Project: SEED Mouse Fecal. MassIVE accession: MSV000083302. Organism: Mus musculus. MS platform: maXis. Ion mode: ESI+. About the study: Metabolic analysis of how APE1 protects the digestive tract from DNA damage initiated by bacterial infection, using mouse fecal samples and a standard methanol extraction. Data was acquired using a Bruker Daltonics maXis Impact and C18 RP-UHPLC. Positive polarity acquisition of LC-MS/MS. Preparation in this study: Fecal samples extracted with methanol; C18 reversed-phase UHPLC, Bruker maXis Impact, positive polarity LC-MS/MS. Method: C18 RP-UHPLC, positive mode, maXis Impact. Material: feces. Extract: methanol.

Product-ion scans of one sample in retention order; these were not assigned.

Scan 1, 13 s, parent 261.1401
126.9733 [27]; 138.9723 [39]; 144.9830 [29]; 154.9680 [43]; 162.9942 [42];
172.9781 [38]; 182.9625 [75]; 190.9892 [56]; 200.9730 [71]; 218.9836 [100]

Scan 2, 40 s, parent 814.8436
172.0963 [58]; 181.0961 [21]; 199.1073 [100]; 217.1174 [56]; 259.0926 [50];
475.2027 [62]; 507.7223 [47]; 508.2251 [20]; 540.2387 [27]; 733.2897 [31]

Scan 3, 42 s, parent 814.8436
161.0805 [28]; 172.0963 [57]; 181.0971 [29]; 199.1079 [100]; 217.1185 [56];
259.0930 [71]; 475.2032 [54]; 507.7223 [46]; 540.2396 [23]; 733.2900 [26]

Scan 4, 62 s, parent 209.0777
116.0480 [7]; 134.0601 [8]; 144.0441 [65]; 145.0495 [10]; 146.0587 [11];
148.0396 [18]; 162.0552 [100]; 163.0582 [12]

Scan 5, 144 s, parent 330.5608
144.0447 [7]; 162.0549 [100]; 163.0584 [12]; 202.0176 [15]; 208.0613 [8];
220.0275 [8]; 238.0387 [8]; 246.0076 [23]; 264.0179 [21]; 282.0286 [20]

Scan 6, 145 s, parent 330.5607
144.0447 [8]; 162.0547 [100]; 163.0580 [13]; 202.0172 [16]; 220.0281 [9];
238.0395 [8]; 246.0072 [22]; 264.0176 [23]; 268.1899 [8]; 282.0280 [21]

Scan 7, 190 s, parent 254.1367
123.0444 [13]; 149.0053 [33]; 166.0328 [14]; 176.0159 [13]; 177.0242 [100];
190.0314 [42]; 194.0269 [20]; 222.1831 [12]; 236.0383 [94]; 240.1956 [30]

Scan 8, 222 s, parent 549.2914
100.0756 [13]; 116.0702 [30]; 120.0806 [24]; 146.0810 [100]; 239.1748 [15];
259.1650 [76]; 260.1678 [12]; 263.1389 [39]; 264.1418 [7]; 287.1593 [31]

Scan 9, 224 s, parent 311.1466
81.0718 [15]; 107.0490 [100]; 108.0515 [11]; 121.0268 [10]; 123.0441 [9];
123.0795 [14]; 126.0911 [11]; 131.0877 [11]; 168.1001 [25]; 171.1171 [14]

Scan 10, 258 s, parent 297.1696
124.0749 [25]; 126.0918 [19]; 136.0742 [15]; 164.0697 [27]; 211.1239 [32];
225.1373 [17]; 270.1358 [17]; 271.1430 [25]; 285.1597 [100]; 286.1649 [17]

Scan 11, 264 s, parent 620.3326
206.1169 [19]; 250.1070 [53]; 363.1910 [25]; 393.9692 [19]; 454.2703 [14];
455.9862 [17]; 475.9944 [20]; 477.9896 [39]; 540.0044 [100]; 558.0156 [30]

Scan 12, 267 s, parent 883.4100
315.1342 [18]; 323.0912 [84]; 324.0940 [19]; 422.1606 [17]; 439.1866 [58];
440.1907 [18]; 493.1970 [12]; 589.2542 [22]; 617.2482 [100]; 618.2515 [41]
